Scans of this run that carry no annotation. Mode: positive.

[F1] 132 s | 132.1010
{86.096, 211}
{132.101, 1000}

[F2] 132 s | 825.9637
{196.071, 58}
{202.049, 67}
{212.901, 103}
{219.102, 71}
{228.922, 117}
{229.910, 55}
{233.118, 67}
{247.877, 82}
{254.918, 79}
{258.941, 63}
{263.902, 93}
{270.805, 132}
{286.891, 64}
{299.917, 106}
{324.722, 96}
{337.925, 96}
{385.924, 82}
{387.897, 75}
{391.921, 53}
{414.739, 59}
{436.024, 66}
{451.923, 55}
{469.909, 77}
{470.035, 66}
{471.889, 58}
{490.839, 55}
{581.946, 130}
{644.967, 66}
{681.273, 64}
{693.932, 91}
{695.957, 64}
{713.986, 136}
{789.962, 74}
{821.989, 82}
{823.022, 55}
{825.966, 1000}

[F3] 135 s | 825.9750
{180.070, 522}
{201.914, 522}
{220.102, 858}
{245.889, 337}
{247.892, 587}
{254.927, 435}
{261.915, 435}
{264.877, 380}
{266.879, 282}
{273.890, 598}
{294.965, 315}
{337.899, 706}
{342.922, 619}
{357.915, 446}
{412.919, 739}
{415.229, 326}
{415.967, 576}
{449.954, 630}
{469.909, 1000}
{501.933, 380}
{561.923, 565}
{563.939, 293}
{581.930, 565}
{582.002, 522}
{583.915, 424}
{583.964, 598}
{586.731, 337}
{655.978, 358}
{687.414, 369}
{693.959, 500}
{694.946, 315}
{695.983, 522}
{711.934, 424}
{716.445, 446}
{721.444, 348}
{822.032, 282}

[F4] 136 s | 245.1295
{120.087, 165}
{245.128, 1000}

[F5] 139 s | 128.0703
{100.085, 85}
{128.071, 1000}

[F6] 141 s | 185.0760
{143.950, 97}
{181.854, 49}
{185.078, 1000}

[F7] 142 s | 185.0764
{86.097, 214}
{160.035, 117}
{163.114, 69}
{177.119, 155}
{185.076, 1000}

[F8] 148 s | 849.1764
{293.010, 100}
{301.071, 1000}
{302.076, 140}
{303.069, 46}
{571.095, 53}
{579.152, 59}

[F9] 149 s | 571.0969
{293.011, 179}
{301.073, 1000}
{302.074, 128}
{303.069, 84}

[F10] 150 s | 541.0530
{156.010, 189}
{271.030, 1000}
{272.033, 144}
{273.028, 60}

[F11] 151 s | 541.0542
{156.010, 143}
{271.029, 1000}
{272.034, 143}
{273.008, 48}
{273.033, 51}

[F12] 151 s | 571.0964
{158.002, 80}
{226.024, 52}
{240.857, 44}
{271.042, 75}
{293.010, 388}
{294.008, 100}
{301.073, 1000}
{302.073, 294}
{303.057, 194}
{305.806, 59}
{344.997, 49}
{509.336, 55}

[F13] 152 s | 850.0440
{204.988, 115}
{225.967, 91}
{272.128, 77}
{297.889, 119}
{301.087, 85}
{328.974, 69}
{375.221, 71}
{391.902, 67}
{431.394, 69}
{431.949, 65}
{436.997, 71}
{442.724, 99}
{451.964, 175}
{452.923, 91}
{460.885, 87}
{461.026, 77}
{461.998, 119}
{463.066, 79}
{496.850, 103}
{522.996, 71}
{523.964, 93}
{543.865, 75}
{543.951, 77}
{543.984, 73}
{545.977, 75}
{555.702, 109}
{564.955, 69}
{634.156, 167}
{695.993, 165}
{753.091, 97}
{807.816, 143}
{807.997, 1000}
{808.936, 83}
{809.013, 135}
{828.800, 71}
{850.044, 698}

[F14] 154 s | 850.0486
{175.974, 78}
{190.951, 77}
{234.956, 65}
{245.900, 93}
{258.959, 108}
{284.892, 67}
{300.914, 75}
{302.051, 68}
{340.120, 98}
{340.918, 138}
{355.957, 62}
{358.926, 77}
{397.160, 83}
{432.942, 70}
{441.963, 112}
{461.979, 53}
{545.292, 55}
{555.016, 83}
{563.967, 55}
{574.534, 80}
{579.934, 63}
{586.987, 60}
{655.873, 118}
{675.977, 108}
{693.990, 58}
{707.132, 63}
{750.018, 62}
{766.956, 58}
{776.825, 57}
{778.301, 53}
{807.740, 67}
{807.880, 70}
{807.942, 306}
{808.006, 1000}
{809.009, 208}
{850.043, 265}

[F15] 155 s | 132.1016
{86.049, 146}
{86.096, 349}
{90.929, 203}
{103.056, 157}
{113.968, 109}
{132.098, 1000}

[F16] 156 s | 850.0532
{209.090, 77}
{234.968, 83}
{245.939, 79}
{248.918, 176}
{257.906, 108}
{272.709, 79}
{280.104, 91}
{286.951, 73}
{299.909, 95}
{319.912, 152}
{319.952, 87}
{332.987, 91}
{389.951, 91}
{398.767, 85}
{411.914, 105}
{431.941, 140}
{441.997, 73}
{449.988, 89}
{450.930, 99}
{471.969, 77}
{494.819, 85}
{523.946, 87}
{533.985, 83}
{543.904, 81}
{543.955, 179}
{545.782, 114}
{546.789, 99}
{563.971, 118}
{600.906, 99}
{655.971, 134}
{675.958, 132}
{693.977, 112}
{807.874, 225}
{807.999, 1000}
{808.995, 197}
{847.998, 110}

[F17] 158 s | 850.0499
{150.025, 120}
{185.079, 144}
{230.928, 82}
{233.133, 95}
{237.119, 75}
{238.952, 135}
{308.746, 89}
{319.933, 117}
{328.962, 73}
{359.933, 120}
{391.937, 95}
{429.184, 82}
{431.944, 124}
{452.899, 104}
{453.874, 69}
{459.974, 89}
{492.731, 82}
{527.973, 89}
{543.962, 246}
{544.957, 80}
{561.980, 73}
{563.953, 64}
{569.076, 71}
{574.004, 104}
{612.574, 144}
{624.938, 84}
{655.987, 109}
{676.978, 73}
{695.972, 184}
{787.790, 93}
{807.793, 162}
{807.997, 1000}
{808.914, 109}
{809.010, 273}
{810.017, 113}
{850.058, 255}

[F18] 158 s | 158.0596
{105.033, 165}
{133.969, 177}
{158.060, 1000}

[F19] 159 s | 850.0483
{226.106, 103}
{228.914, 72}
{235.130, 92}
{236.956, 131}
{309.936, 68}
{348.958, 68}
{364.006, 65}
{376.886, 66}
{431.934, 79}
{442.025, 87}
{451.902, 68}
{452.689, 72}
{456.921, 72}
{458.650, 79}
{493.985, 77}
{521.214, 99}
{524.049, 84}
{524.941, 63}
{531.002, 65}
{564.006, 73}
{583.539, 80}
{598.914, 80}
{606.170, 112}
{624.792, 72}
{643.975, 75}
{655.980, 66}
{675.920, 112}
{675.979, 152}
{698.928, 65}
{807.893, 134}
{807.986, 1000}
{808.766, 87}
{808.946, 87}
{808.995, 386}
{810.996, 87}
{850.055, 454}

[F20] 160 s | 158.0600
{157.995, 80}
{158.058, 1000}
{158.120, 183}
{158.147, 144}

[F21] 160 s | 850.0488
{173.980, 108}
{221.985, 130}
{227.936, 90}
{245.908, 81}
{248.915, 96}
{272.914, 96}
{277.962, 77}
{293.149, 77}
{299.928, 75}
{309.970, 79}
{319.934, 253}
{347.977, 83}
{353.265, 94}
{359.931, 104}
{372.219, 136}
{388.986, 77}
{398.975, 114}
{424.075, 71}
{488.875, 81}
{523.957, 81}
{525.123, 75}
{543.980, 163}
{565.965, 77}
{584.931, 79}
{595.000, 114}
{635.984, 83}
{656.983, 73}
{664.790, 86}
{677.007, 100}
{749.961, 83}
{807.888, 122}
{807.985, 1000}
{809.000, 212}
{809.786, 81}
{809.984, 77}
{850.042, 572}

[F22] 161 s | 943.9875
{231.118, 667}
{235.092, 426}
{317.973, 796}
{380.899, 1000}
{530.603, 352}
{542.731, 352}
{573.163, 500}
{602.169, 778}
{639.079, 944}
{652.929, 870}
{669.655, 852}
{673.987, 389}
{712.094, 648}
{735.793, 704}
{766.176, 833}
{781.806, 444}
{841.956, 426}
{844.496, 537}
{890.150, 704}
{926.787, 389}

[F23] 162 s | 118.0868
{117.149, 140}
{118.059, 76}
{118.086, 1000}

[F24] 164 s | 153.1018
{153.050, 125}
{153.102, 1000}
{153.220, 51}

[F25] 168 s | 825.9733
{176.999, 202}
{187.945, 114}
{204.099, 106}
{229.945, 106}
{245.887, 217}
{247.890, 117}
{249.874, 106}
{266.877, 109}
{284.992, 109}
{298.914, 100}
{304.010, 208}
{307.005, 246}
{325.919, 129}
{422.924, 205}
{431.943, 141}
{436.097, 120}
{471.887, 129}
{488.925, 126}
{492.863, 109}
{498.225, 100}
{498.843, 97}
{543.042, 138}
{581.960, 126}
{630.954, 100}
{673.999, 147}
{680.221, 164}
{693.909, 103}
{693.958, 255}
{695.925, 155}
{712.993, 109}
{726.200, 97}
{789.976, 97}
{800.809, 129}
{822.007, 114}
{822.942, 111}
{825.963, 1000}

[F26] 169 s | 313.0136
{138.048, 212}
{141.158, 240}
{148.049, 198}
{184.008, 1000}
{185.007, 249}
{233.029, 230}
{253.204, 221}
{261.106, 304}
{289.968, 111}
{310.160, 203}
{311.220, 74}
{313.016, 834}

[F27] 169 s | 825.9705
{169.080, 417}
{170.971, 560}
{245.892, 1000}
{247.897, 786}
{263.892, 655}
{264.880, 512}
{289.897, 393}
{297.935, 500}
{313.203, 429}
{335.908, 500}
{337.900, 691}
{348.766, 572}
{357.891, 548}
{358.894, 560}
{373.888, 393}
{383.917, 560}
{389.940, 631}
{398.902, 667}
{469.914, 477}
{470.912, 441}
{486.966, 631}
{517.997, 369}
{566.961, 357}
{574.906, 393}
{581.897, 488}
{582.815, 584}
{583.912, 405}
{584.911, 369}
{637.060, 560}
{675.965, 441}
{693.955, 500}
{695.882, 738}
{695.959, 548}
{728.373, 465}
{740.816, 381}
{823.045, 477}

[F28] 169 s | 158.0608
{111.105, 244}
{130.063, 197}
{141.079, 40}
{158.063, 1000}

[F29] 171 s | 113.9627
{113.029, 794}
{113.944, 370}
{114.056, 685}
{114.088, 1000}

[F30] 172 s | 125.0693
{98.000, 309}
{108.040, 195}
{115.961, 229}
{125.069, 1000}

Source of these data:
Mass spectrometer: maXis
Run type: pooled QC
Title: Staphylococcus healthy skin isolates
MassIVE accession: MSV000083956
